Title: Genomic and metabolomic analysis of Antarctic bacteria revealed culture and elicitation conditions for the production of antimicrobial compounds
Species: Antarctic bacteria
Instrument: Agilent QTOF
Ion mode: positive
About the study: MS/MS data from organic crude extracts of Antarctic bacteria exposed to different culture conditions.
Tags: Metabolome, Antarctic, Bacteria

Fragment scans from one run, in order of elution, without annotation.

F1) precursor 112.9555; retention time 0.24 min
(51.940;22)
(52.937;28)
(53.939;5)
(55.934;100)
(57.935;28)
(59.928;15)
(59.941;21)
(67.934;9)
(69.932;16)
(71.928;81)

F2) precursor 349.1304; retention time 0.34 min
(53.037;7)
(56.022;5)
(63.039;12)
(66.028;5)
(67.036;100)
(79.036;5)
(80.963;7)
(81.050;6)
(91.040;13)
(92.042;7)
(97.047;18)
(109.053;4)
(126.054;9)
(127.059;7)
(134.090;6)

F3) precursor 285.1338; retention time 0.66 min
(51.016;9)
(54.026;36)
(55.034;26)
(55.044;13)
(56.043;96)
(66.026;31)
(77.029;16)
(78.031;11)
(81.034;100)
(82.042;82)
(83.050;93)
(84.054;10)
(91.043;22)
(93.034;46)
(94.036;12)
(104.046;30)
(110.056;16)
(115.036;12)

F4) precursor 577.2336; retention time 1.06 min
(55.009;4)
(95.021;5)
(96.043;39)
(120.060;5)
(126.048;6)
(130.050;5)
(137.057;4)
(139.066;100)
(140.069;7)
(158.009;3)
(185.031;4)
(193.002;4)
(196.069;18)
(214.058;5)
(225.053;4)
(267.095;9)
(268.099;4)
(368.063;4)

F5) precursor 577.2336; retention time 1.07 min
(66.993;12)
(68.039;22)
(96.043;55)
(119.960;7)
(139.067;100)
(141.090;6)
(147.986;6)
(171.036;7)
(175.026;6)
(196.070;21)
(203.001;7)
(212.014;11)
(213.036;7)
(231.044;6)
(267.092;16)
(268.109;5)
(287.057;5)
(333.042;7)

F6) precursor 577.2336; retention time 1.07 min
(71.050;6)
(94.012;7)
(96.042;60)
(122.042;13)
(123.986;6)
(134.078;14)
(136.039;6)
(137.053;7)
(139.067;100)
(139.961;12)
(158.018;10)
(166.054;7)
(196.069;11)
(221.096;10)
(222.095;6)
(232.993;10)
(257.057;11)
(267.102;10)

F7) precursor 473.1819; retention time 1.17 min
(51.940;49)
(68.047;66)
(93.067;57)
(99.073;54)
(107.044;81)
(110.069;100)
(118.063;34)
(120.083;39)
(125.065;37)
(128.046;32)
(138.018;46)
(139.080;31)
(144.078;39)
(145.076;50)
(155.061;37)
(157.075;71)
(201.017;44)
(211.084;32)

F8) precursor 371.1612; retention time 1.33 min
(55.044;100)
(81.052;49)
(91.034;44)
(95.067;21)
(105.045;12)
(115.030;19)
(120.031;18)
(130.036;28)
(142.029;10)
(155.050;39)
(157.058;24)
(182.044;4)
(199.049;12)

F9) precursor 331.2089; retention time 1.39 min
(58.021;26)
(73.044;26)
(74.992;35)
(77.029;100)
(80.039;27)
(91.043;98)
(99.933;21)
(101.028;33)
(103.044;22)
(104.044;32)
(105.060;20)
(106.013;21)
(108.950;22)
(111.980;22)
(115.041;21)
(142.063;28)
(165.046;23)
(217.062;31)

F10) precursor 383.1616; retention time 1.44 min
(55.048;100)
(98.045;8)
(121.052;22)
(129.043;5)
(136.068;31)
(142.064;14)
(148.096;40)
(156.060;12)
(196.072;34)

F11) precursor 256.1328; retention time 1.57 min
(50.024;56)
(63.037;48)
(65.051;78)
(77.054;97)
(78.057;76)
(80.064;52)
(88.045;91)
(89.056;77)
(91.071;92)
(101.060;82)
(107.081;49)
(127.075;90)
(128.072;73)
(130.097;97)
(141.093;72)
(153.093;100)
(168.111;51)
(198.170;53)

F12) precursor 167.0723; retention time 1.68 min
(50.015;18)
(51.023;21)
(55.934;8)
(61.007;8)
(62.015;32)
(63.023;100)
(64.026;13)
(65.038;30)
(74.013;32)
(75.019;11)
(85.003;10)
(86.014;28)
(87.022;37)
(88.030;39)
(89.039;42)
(98.012;8)
(113.038;30)
(139.052;29)

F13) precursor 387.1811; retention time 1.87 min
(51.017;4)
(77.030;67)
(79.045;56)
(91.043;8)
(103.042;22)
(105.058;100)
(106.061;10)

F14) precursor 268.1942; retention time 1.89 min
(65.030;41)
(66.039;20)
(77.030;71)
(80.041;20)
(89.028;22)
(91.044;45)
(106.052;35)
(107.049;23)
(117.042;27)
(118.050;55)
(128.046;19)
(139.035;22)
(166.046;21)
(167.053;100)
(168.059;46)
(181.055;16)
(182.073;17)
(183.067;19)

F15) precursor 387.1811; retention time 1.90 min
(51.016;10)
(77.029;47)
(79.045;50)
(91.044;9)
(103.041;23)
(104.048;5)
(105.057;100)
(106.061;12)

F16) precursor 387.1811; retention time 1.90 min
(51.016;6)
(53.032;3)
(77.030;52)
(79.046;54)
(80.048;9)
(91.043;9)
(103.042;23)
(105.057;100)
(106.061;9)

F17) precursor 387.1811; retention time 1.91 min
(51.017;5)
(65.030;3)
(77.030;62)
(78.033;5)
(79.045;55)
(91.044;4)
(103.042;20)
(105.058;100)
(106.062;8)

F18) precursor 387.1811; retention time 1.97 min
(51.018;4)
(65.031;3)
(77.030;61)
(78.031;4)
(79.046;42)
(91.043;12)
(93.060;5)
(103.043;21)
(105.059;100)
(106.061;11)

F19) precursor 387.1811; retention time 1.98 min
(51.018;3)
(77.030;58)
(79.046;45)
(80.049;5)
(91.044;7)
(103.043;19)
(105.059;100)
(106.061;7)

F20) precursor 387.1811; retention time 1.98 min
(51.017;6)
(77.030;34)
(79.045;26)
(91.044;6)
(103.042;11)
(105.058;100)
(106.061;7)

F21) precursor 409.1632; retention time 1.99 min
(55.047;89)
(65.028;56)
(119.047;23)
(121.070;14)
(159.062;64)
(174.023;5)
(301.143;100)
(384.195;40)

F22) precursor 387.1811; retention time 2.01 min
(51.016;6)
(65.032;4)
(77.030;53)
(79.045;38)
(80.048;5)
(91.044;13)
(103.042;19)
(104.045;4)
(105.058;100)
(106.060;9)

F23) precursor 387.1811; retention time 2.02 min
(51.018;6)
(65.031;5)
(77.030;51)
(79.046;60)
(80.047;4)
(91.045;6)
(103.042;17)
(104.047;3)
(105.058;100)
(106.063;7)

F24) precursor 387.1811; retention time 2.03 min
(51.018;4)
(77.030;44)
(79.045;45)
(91.044;8)
(103.041;13)
(105.058;100)
(106.061;6)

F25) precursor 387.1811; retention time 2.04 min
(65.031;5)
(77.030;43)
(79.046;40)
(91.044;10)
(103.043;26)
(105.058;100)
(106.061;8)

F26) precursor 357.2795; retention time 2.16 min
(54.995;12)
(55.032;100)
(67.027;69)
(69.041;18)
(77.007;27)
(79.022;70)
(80.026;11)
(81.036;44)
(85.029;13)
(91.017;90)
(92.022;16)
(93.031;55)
(95.045;22)
(105.026;44)
(107.040;16)
(119.034;14)
(129.016;10)
(145.038;13)

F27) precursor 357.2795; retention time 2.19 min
(53.016;18)
(55.031;81)
(57.041;9)
(67.027;100)
(68.029;18)
(77.006;59)
(79.021;45)
(81.036;50)
(91.016;84)
(93.030;42)
(95.046;25)
(105.026;50)
(107.041;10)
(115.008;13)
(117.021;28)
(119.037;20)
(129.016;10)
(145.036;9)

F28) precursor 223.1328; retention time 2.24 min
(50.008;4)
(51.017;57)
(52.024;45)
(52.996;10)
(53.030;9)
(55.012;18)
(55.050;18)
(63.016;12)
(65.030;71)
(66.032;11)
(67.043;14)
(77.030;93)
(78.037;45)
(79.043;18)
(91.043;100)
(92.049;18)
(117.054;9)

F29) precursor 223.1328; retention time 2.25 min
(51.016;100)
(52.024;16)
(53.028;13)
(55.011;6)
(55.047;20)
(64.023;9)
(65.031;45)
(66.002;13)
(77.028;88)
(77.982;7)
(78.036;20)
(79.042;7)
(91.042;54)
(92.050;8)
(95.038;8)
(103.041;12)
(107.037;8)
(177.039;7)

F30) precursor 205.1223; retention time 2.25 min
(50.009;20)
(51.017;25)
(52.024;17)
(53.031;18)
(56.014;9)
(63.016;8)
(65.029;100)
(77.030;32)
(78.036;13)
(91.043;56)
(92.047;7)
(119.033;5)

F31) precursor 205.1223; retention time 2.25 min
(50.010;9)
(51.017;19)
(52.026;4)
(53.033;11)
(62.009;5)
(65.032;100)
(66.034;8)
(67.046;6)
(77.030;31)
(78.037;11)
(79.048;12)
(89.026;5)
(91.045;90)

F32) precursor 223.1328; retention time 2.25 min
(51.017;77)
(52.024;9)
(53.034;15)
(55.011;29)
(55.048;48)
(65.033;11)
(71.004;19)
(77.030;100)
(78.037;37)
(79.043;16)
(80.039;6)
(89.029;7)
(91.045;89)
(92.046;33)
(103.044;7)
(115.038;11)
(128.047;13)

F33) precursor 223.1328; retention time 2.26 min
(51.017;76)
(52.024;16)
(55.011;27)
(55.047;8)
(63.014;32)
(65.031;60)
(66.037;16)
(67.044;22)
(76.022;4)
(77.029;82)
(78.035;4)
(81.057;9)
(91.044;100)
(91.965;4)
(92.045;30)
(101.025;21)
(169.045;13)

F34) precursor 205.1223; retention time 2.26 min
(50.009;6)
(51.017;27)
(55.011;8)
(63.015;11)
(65.031;100)
(76.017;9)
(77.032;14)
(78.037;13)
(91.043;39)
(92.046;4)
(118.024;9)

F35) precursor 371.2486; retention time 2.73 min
(157.088;13)
(158.096;4)
(182.097;7)
(184.112;14)
(185.117;3)
(324.153;3)
(325.165;6)
(339.185;100)
(340.189;35)

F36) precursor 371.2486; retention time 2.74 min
(157.088;14)
(158.095;5)
(182.094;5)
(184.111;11)
(325.170;8)
(326.171;3)
(339.186;100)
(340.188;27)

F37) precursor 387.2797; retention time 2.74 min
(57.069;29)
(88.022;43)
(157.087;53)
(158.094;15)
(183.102;9)
(184.112;53)
(198.127;100)
(199.131;35)
(299.148;12)
(313.169;14)
(325.167;23)
(326.171;12)
(327.185;9)
(328.191;8)
(339.183;27)
(340.187;59)
(341.199;68)
(355.211;21)

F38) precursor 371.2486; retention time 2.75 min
(157.089;14)
(158.094;9)
(182.094;7)
(184.111;12)
(323.155;3)
(325.167;6)
(339.185;100)
(340.188;31)
(341.194;4)

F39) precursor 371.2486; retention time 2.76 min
(157.087;9)
(158.095;5)
(182.095;12)
(184.112;11)
(198.124;4)
(325.169;13)
(339.185;100)
(340.185;23)
(341.194;9)

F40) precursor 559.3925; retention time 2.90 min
(158.095;19)
(174.125;17)
(198.129;77)
(199.133;40)
(214.157;19)
(315.180;17)
(341.200;31)
(342.207;13)
(355.216;26)
(356.223;28)
(357.228;28)
(371.246;100)
(372.248;13)
(498.288;18)
(514.319;72)
(515.325;36)
(528.339;25)
(529.336;16)

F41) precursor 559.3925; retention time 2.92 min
(158.096;20)
(159.101;20)
(172.109;19)
(174.126;19)
(184.110;33)
(198.126;100)
(199.132;28)
(214.155;21)
(315.187;18)
(341.203;27)
(355.213;25)
(356.224;28)
(371.251;50)
(372.245;33)
(498.285;21)
(499.297;25)
(514.321;55)
(515.322;35)

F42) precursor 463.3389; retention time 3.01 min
(57.031;48)
(72.078;33)
(92.049;32)
(106.065;22)
(107.071;47)
(171.108;39)
(181.025;34)
(183.105;32)
(185.114;24)
(221.117;49)
(236.138;29)
(248.140;32)
(363.183;34)
(364.145;22)
(376.185;40)
(405.228;33)
(422.264;33)
(426.724;100)

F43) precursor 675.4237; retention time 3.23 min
(55.055;7)
(132.075;27)
(135.097;11)
(149.018;11)
(155.082;9)
(158.093;12)
(159.099;10)
(160.104;19)
(174.125;100)
(175.128;9)
(211.100;18)
(214.155;10)
(225.066;14)
(256.111;12)
(307.233;9)
(347.238;9)
(396.231;13)
(517.323;9)
